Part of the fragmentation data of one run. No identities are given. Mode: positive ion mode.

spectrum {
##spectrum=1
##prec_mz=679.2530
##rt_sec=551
No.;m/z;Relative
1;646.641;4
2;645.627;11
3;381.383;10
4;366.139;22
5;365.135;100
6;338.107;8
7;337.105;45
}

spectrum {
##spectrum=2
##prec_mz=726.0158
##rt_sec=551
No.;m/z;Relative
1;724.457;58
2;724.399;54
3;723.602;51
4;723.393;100
5;667.328;34
6;622.418;30
7;621.412;36
8;563.373;29
9;505.337;51
10;447.293;86
11;445.281;23
12;389.253;46
13;365.133;22
14;337.102;33
15;331.213;43
16;175.133;58
17;157.123;34
18;157.104;52
19;117.097;29
20;99.080;22
}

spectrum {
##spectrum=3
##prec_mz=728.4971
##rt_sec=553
No.;m/z;Relative
1;728.499;100
2;725.499;1
3;679.464;1
4;621.412;1
5;563.375;1
6;506.352;1
7;505.339;1
8;448.290;1
9;447.295;1
10;389.247;1
11;338.107;2
12;337.105;10
13;331.212;1
14;291.209;1
15;186.123;1
16;175.137;1
}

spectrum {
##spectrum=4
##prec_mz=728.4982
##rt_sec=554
No.;m/z;Relative
1;728.499;100
2;725.497;1
3;679.460;1
4;621.419;1
5;563.371;1
6;505.341;1
7;447.300;1
8;389.253;1
9;338.109;1
10;337.105;7
11;233.174;1
12;175.131;1
13;157.103;1
14;117.093;1
}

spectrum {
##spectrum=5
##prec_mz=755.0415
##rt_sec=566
No.;m/z;Relative
1;737.503;55
2;679.465;67
3;621.414;64
4;563.378;100
5;505.334;43
6;503.326;32
7;447.293;37
8;445.270;33
9;390.251;31
10;389.250;47
11;234.176;45
12;215.147;34
13;186.126;51
14;185.112;36
15;175.129;55
16;157.102;34
17;117.090;51
18;99.079;33
}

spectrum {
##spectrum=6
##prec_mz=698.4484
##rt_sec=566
No.;m/z;Relative
1;698.450;100
2;675.443;5
3;417.241;4
4;384.329;5
5;337.100;6
}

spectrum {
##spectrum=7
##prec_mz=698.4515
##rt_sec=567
No.;m/z;Relative
1;698.449;100
2;675.951;9
3;675.433;5
4;384.327;8
5;101.058;4
}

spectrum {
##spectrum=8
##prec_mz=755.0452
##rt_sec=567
No.;m/z;Relative
1;621.418;58
2;563.379;61
3;505.328;60
4;447.293;100
5;445.272;54
6;389.246;46
7;117.090;49
8;115.077;93
}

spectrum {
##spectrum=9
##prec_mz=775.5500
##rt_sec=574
No.;m/z;Relative
1;738.498;17
2;737.506;44
3;735.494;12
4;680.464;26
5;679.461;59
6;677.441;11
7;622.418;15
8;621.420;62
9;620.408;10
10;619.405;19
11;563.376;72
12;561.366;18
13;506.333;28
14;505.336;74
15;503.323;12
16;487.325;10
17;448.294;22
18;447.294;100
19;390.250;15
20;389.253;79
21;387.239;11
22;371.243;18
23;331.210;30
24;313.197;34
25;291.219;22
26;233.174;25
27;215.143;15
28;186.123;42
29;176.136;11
30;175.132;50
31;157.123;23
32;157.103;30
33;117.091;79
34;115.071;16
35;101.097;11
36;99.080;32
}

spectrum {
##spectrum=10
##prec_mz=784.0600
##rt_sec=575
No.;m/z;Relative
1;737.492;36
2;679.466;49
3;621.413;100
4;563.380;68
5;506.333;30
6;505.339;67
7;447.293;95
8;445.274;32
9;389.251;88
10;337.103;54
11;233.180;45
12;215.142;33
13;186.126;37
14;175.133;74
15;157.103;32
16;117.090;61
17;115.072;53
}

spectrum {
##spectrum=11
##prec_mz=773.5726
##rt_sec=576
No.;m/z;Relative
1;738.502;22
2;737.509;34
3;735.487;13
4;680.467;20
5;679.466;48
6;677.451;17
7;622.427;18
8;621.419;62
9;619.406;15
10;564.377;31
11;563.375;68
12;561.360;20
13;545.367;13
14;506.338;23
15;505.335;74
16;503.321;21
17;448.298;27
18;447.294;100
19;445.276;18
20;429.286;20
21;390.256;16
22;389.251;77
23;387.234;21
24;371.244;17
25;331.211;27
26;313.198;14
27;244.168;13
28;233.175;23
29;186.123;28
30;176.136;11
31;175.133;56
32;157.123;34
33;157.103;26
34;117.091;75
35;115.075;13
36;99.080;19
}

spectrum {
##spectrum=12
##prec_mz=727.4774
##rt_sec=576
No.;m/z;Relative
1;727.474;100
2;704.971;6
3;704.473;8
}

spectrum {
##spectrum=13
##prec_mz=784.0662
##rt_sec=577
No.;m/z;Relative
1;781.057;22
2;737.500;35
3;680.462;29
4;679.460;44
5;621.420;42
6;564.384;26
7;563.380;50
8;561.365;22
9;505.337;44
10;503.318;29
11;448.296;21
12;447.296;72
13;389.253;74
14;337.108;24
15;331.210;32
16;244.165;21
17;186.123;36
18;175.134;52
19;137.107;33
20;117.092;100
21;115.076;32
22;108.089;28
}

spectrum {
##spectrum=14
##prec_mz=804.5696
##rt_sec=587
No.;m/z;Relative
1;796.550;17
2;795.544;30
3;738.506;26
4;737.505;48
5;680.458;21
6;679.460;70
7;677.446;16
8;622.424;32
9;621.417;59
10;619.399;13
11;564.380;18
12;563.376;75
13;561.358;22
14;506.338;33
15;505.335;81
16;503.323;24
17;448.297;25
18;447.292;100
19;445.278;29
20;390.257;17
21;389.252;95
22;387.235;18
23;371.239;23
24;331.211;40
25;313.198;17
26;233.175;35
27;215.144;13
28;206.137;12
29;186.123;44
30;175.133;58
31;157.120;27
32;157.100;30
33;117.090;87
34;115.074;35
35;108.086;17
36;99.081;15
}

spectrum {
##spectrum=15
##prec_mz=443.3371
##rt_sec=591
No.;m/z;Relative
1;443.335;100
2;441.320;6
}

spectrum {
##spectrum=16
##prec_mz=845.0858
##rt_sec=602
No.;m/z;Relative
1;845.082;100
2;843.573;12
3;680.457;2
4;679.461;3
5;621.417;3
6;564.384;3
7;563.372;2
8;447.279;2
9;186.125;2
10;175.130;2
11;157.101;2
}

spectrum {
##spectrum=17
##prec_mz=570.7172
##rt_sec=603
No.;m/z;Relative
1;570.716;100
2;247.044;6
3;232.113;10
4;209.034;6
5;203.092;5
}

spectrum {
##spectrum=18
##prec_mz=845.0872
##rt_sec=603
No.;m/z;Relative
1;845.085;100
2;843.578;15
3;563.376;3
4;337.104;3
5;157.100;3
}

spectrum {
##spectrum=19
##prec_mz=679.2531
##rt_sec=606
No.;m/z;Relative
1;677.409;3
2;366.140;23
3;365.137;100
4;338.108;6
5;337.104;34
6;288.880;4
}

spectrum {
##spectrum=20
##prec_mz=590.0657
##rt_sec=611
No.;m/z;Relative
1;590.064;100
2;563.378;2
3;559.018;3
4;505.350;2
5;447.288;2
6;409.267;2
7;365.131;2
8;307.106;2
9;261.130;2
10;249.066;3
11;232.113;3
12;203.093;4
13;175.071;2
14;174.074;2
}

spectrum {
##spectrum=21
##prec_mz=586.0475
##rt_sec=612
No.;m/z;Relative
1;586.047;47
2;563.378;15
3;559.018;14
4;558.016;100
5;555.371;9
6;554.884;9
7;525.848;10
8;505.331;28
9;496.826;12
10;496.324;23
11;475.990;12
12;467.811;26
13;467.312;23
14;458.802;8
15;447.292;63
16;438.289;37
17;429.284;13
18;409.766;14
19;409.268;21
20;400.262;16
21;389.249;40
22;380.752;10
23;380.248;27
24;371.239;18
25;351.734;12
26;351.225;30
27;331.209;13
28;313.195;10
29;232.110;13
30;203.093;22
31;175.134;17
32;157.102;15
33;117.090;11
}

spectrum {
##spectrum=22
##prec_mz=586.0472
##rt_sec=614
No.;m/z;Relative
1;586.049;38
2;563.373;12
3;559.018;20
4;558.017;100
5;554.374;12
6;539.268;10
7;525.357;15
8;505.334;15
9;496.836;11
10;496.328;18
11;475.999;12
12;468.320;9
13;467.811;14
14;467.316;30
15;458.312;10
16;448.298;11
17;447.298;31
18;439.287;8
19;438.790;16
20;438.287;25
21;429.290;8
22;409.764;10
23;409.265;48
24;389.252;27
25;380.247;14
26;371.247;9
27;351.729;9
28;351.222;14
29;342.221;10
30;313.200;27
31;262.129;9
32;203.093;10
33;175.132;13
34;174.070;14
35;157.102;9
36;117.092;8
}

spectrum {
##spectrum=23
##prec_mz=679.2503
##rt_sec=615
No.;m/z;Relative
1;677.421;8
2;367.138;6
3;366.141;26
4;365.136;100
5;338.111;8
6;337.104;54
7;270.864;3
8;243.094;3
}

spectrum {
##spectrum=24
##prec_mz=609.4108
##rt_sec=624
No.;m/z;Relative
1;609.412;100
2;564.383;2
3;563.372;1
4;539.273;3
5;505.332;2
6;447.294;2
7;438.791;1
8;409.769;2
9;409.276;1
10;389.251;2
11;291.152;1
12;261.135;2
13;251.060;1
14;249.065;2
15;232.113;1
16;204.087;1
17;203.092;4
18;175.130;2
19;174.071;2
20;155.078;2
21;117.092;2
22;99.080;1
}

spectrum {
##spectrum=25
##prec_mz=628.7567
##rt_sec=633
No.;m/z;Relative
1;628.757;100
2;625.031;4
3;621.417;3
4;389.251;5
5;380.246;5
6;286.886;6
7;117.091;5
}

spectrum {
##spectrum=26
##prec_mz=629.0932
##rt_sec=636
No.;m/z;Relative
1;629.095;100
2;621.419;2
3;563.387;1
4;545.358;1
5;525.351;1
6;505.336;2
7;467.312;1
8;447.292;3
9;445.280;1
10;409.266;2
11;408.262;1
12;389.254;2
13;331.210;3
14;286.880;3
15;175.069;2
16;174.070;1
17;157.127;2
18;155.078;2
19;117.090;1
20;99.081;1
}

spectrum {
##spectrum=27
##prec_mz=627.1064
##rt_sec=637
No.;m/z;Relative
1;625.039;15
2;624.035;100
3;623.037;10
4;563.378;3
5;542.014;8
6;479.992;3
7;477.991;3
8;447.292;3
9;117.092;4
}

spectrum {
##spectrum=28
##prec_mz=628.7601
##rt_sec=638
No.;m/z;Relative
1;628.760;100
2;625.040;2
3;621.416;2
4;563.376;4
5;539.276;1
6;525.849;1
7;525.365;1
8;505.336;3
9;496.334;2
10;481.222;1
11;467.306;1
12;448.299;1
13;447.291;3
14;438.285;2
15;409.270;3
16;389.252;2
17;380.746;1
18;380.248;2
19;365.151;1
20;351.221;1
21;342.722;1
22;313.198;1
23;307.103;2
24;261.133;1
25;232.113;2
26;203.092;2
27;174.073;3
28;157.104;1
29;117.092;2
}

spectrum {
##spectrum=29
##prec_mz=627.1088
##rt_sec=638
No.;m/z;Relative
1;625.036;13
2;624.035;100
3;623.031;8
4;621.413;4
5;542.014;10
6;479.993;3
7;467.313;4
8;389.245;5
9;232.114;4
}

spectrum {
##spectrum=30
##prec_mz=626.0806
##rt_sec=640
No.;m/z;Relative
1;624.034;20
2;623.033;100
3;622.030;11
4;541.009;9
5;540.009;3
}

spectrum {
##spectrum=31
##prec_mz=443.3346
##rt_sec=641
No.;m/z;Relative
1;443.334;100
2;441.322;8
3;399.234;5
}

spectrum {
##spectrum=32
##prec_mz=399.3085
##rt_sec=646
No.;m/z;Relative
1;399.308;100
2;117.959;7
3;116.971;9
4;115.964;13
}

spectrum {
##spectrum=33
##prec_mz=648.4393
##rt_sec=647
No.;m/z;Relative
1;648.443;100
2;621.425;7
3;505.335;3
4;496.335;3
5;467.807;4
6;447.290;4
7;409.774;3
8;389.259;4
9;371.246;3
10;351.223;3
11;342.217;3
12;338.108;12
13;337.105;64
14;313.196;3
15;262.136;3
16;175.128;3
17;174.067;3
}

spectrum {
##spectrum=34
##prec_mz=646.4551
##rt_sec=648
No.;m/z;Relative
1;621.441;18
2;563.374;18
3;554.372;18
4;525.354;19
5;447.290;24
6;438.288;19
7;409.764;20
8;409.273;14
9;337.104;100
10;233.175;16
11;186.124;13
12;175.134;14
13;117.091;19
}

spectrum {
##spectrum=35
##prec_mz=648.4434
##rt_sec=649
No.;m/z;Relative
1;648.441;100
2;622.424;2
3;621.424;3
4;563.384;4
5;525.347;2
6;505.330;4
7;496.832;2
8;496.336;2
9;467.313;2
10;447.296;5
11;438.784;2
12;438.305;2
13;409.268;2
14;389.248;3
15;380.247;3
16;371.242;2
17;338.108;6
18;337.105;28
19;209.030;2
20;186.120;2
21;174.071;3
22;117.089;2
23;115.074;2
}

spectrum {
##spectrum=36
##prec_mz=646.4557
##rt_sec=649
No.;m/z;Relative
1;621.420;38
2;619.405;15
3;603.406;12
4;563.380;23
5;505.333;30
6;496.332;12
7;467.311;35
8;447.291;28
9;438.787;14
10;438.294;18
11;409.770;14
12;409.263;31
13;390.259;12
14;389.247;15
15;380.750;14
16;380.249;14
17;371.241;18
18;337.106;100
19;331.210;18
20;204.092;13
21;203.093;15
22;175.134;20
23;174.071;17
24;157.122;13
25;155.078;18
26;117.087;14
}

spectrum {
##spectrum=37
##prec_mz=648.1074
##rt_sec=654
No.;m/z;Relative
1;648.108;100
2;621.416;3
3;612.419;1
4;564.388;1
5;563.377;2
6;554.871;1
7;554.369;2
8;525.857;2
9;525.354;2
10;505.338;4
11;496.338;2
12;467.810;2
13;467.306;2
14;447.294;3
15;438.289;4
16;429.279;1
17;409.767;2
18;409.267;3
19;389.251;4
20;380.244;4
21;351.725;1
22;351.223;1
23;338.107;2
24;337.105;12
25;331.206;1
26;313.200;2
27;261.131;1
28;232.113;2
29;204.094;2
30;203.094;3
31;186.126;1
32;174.071;2
33;157.107;1
34;117.092;4
}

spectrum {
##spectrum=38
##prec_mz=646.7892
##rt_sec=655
No.;m/z;Relative
1;622.423;17
2;621.416;39
3;563.372;27
4;554.874;21
5;554.381;15
6;525.840;18
7;525.346;18
8;506.341;15
9;505.335;42
10;496.829;15
11;496.333;31
12;467.815;16
13;467.311;54
14;448.296;16
15;447.293;60
16;445.277;17
17;438.290;47
18;429.283;14
19;409.771;20
20;409.265;43
21;389.252;44
22;380.748;27
23;380.249;18
24;371.242;16
25;351.225;22
26;337.107;100
27;331.209;26
28;313.203;24
29;261.134;19
30;232.113;29
31;186.123;22
32;174.072;24
33;157.103;15
34;117.092;28
}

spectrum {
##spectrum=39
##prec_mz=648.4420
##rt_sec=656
No.;m/z;Relative
1;648.442;100
2;622.412;1
3;621.415;3
4;564.382;1
5;563.378;3
6;525.854;1
7;505.335;2
8;497.327;1
9;496.329;2
10;467.817;1
11;467.308;3
12;448.297;1
13;447.296;4
14;438.291;3
15;410.279;1
16;409.760;1
17;409.264;2
18;400.264;1
19;390.253;1
20;389.252;4
21;380.748;1
22;380.248;1
23;371.241;1
24;351.228;1
25;342.722;1
26;338.107;1
27;337.104;14
28;313.195;1
29;232.114;1
30;203.093;1
31;186.121;1
32;175.130;1
33;117.090;2
}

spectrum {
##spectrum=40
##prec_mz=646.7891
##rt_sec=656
No.;m/z;Relative
1;621.423;44
2;563.385;34
3;554.375;13
4;525.859;22
5;525.349;21
6;505.336;18
7;496.330;29
8;487.331;18
9;467.310;41
10;448.299;18
11;447.296;45
12;438.793;15
13;438.288;49
14;409.769;28
15;409.271;40
16;389.250;28
17;380.748;14
18;380.243;29
19;371.742;18
20;351.225;17
21;337.104;100
22;331.208;14
23;261.132;28
24;249.064;25
25;232.115;21
26;186.123;15
27;157.121;15
28;157.105;17
29;155.077;14
30;117.092;15
}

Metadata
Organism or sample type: Homo sapiens
Acquired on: maXis
Preparation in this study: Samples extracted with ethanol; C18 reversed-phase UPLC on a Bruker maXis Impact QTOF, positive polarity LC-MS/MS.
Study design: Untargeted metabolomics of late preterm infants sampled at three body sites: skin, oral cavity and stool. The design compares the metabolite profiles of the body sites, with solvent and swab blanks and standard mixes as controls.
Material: skin swab
Method: C18 RP-UPLC maXis Impact positive mode
Clinical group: healthy late preterm infant
Tags: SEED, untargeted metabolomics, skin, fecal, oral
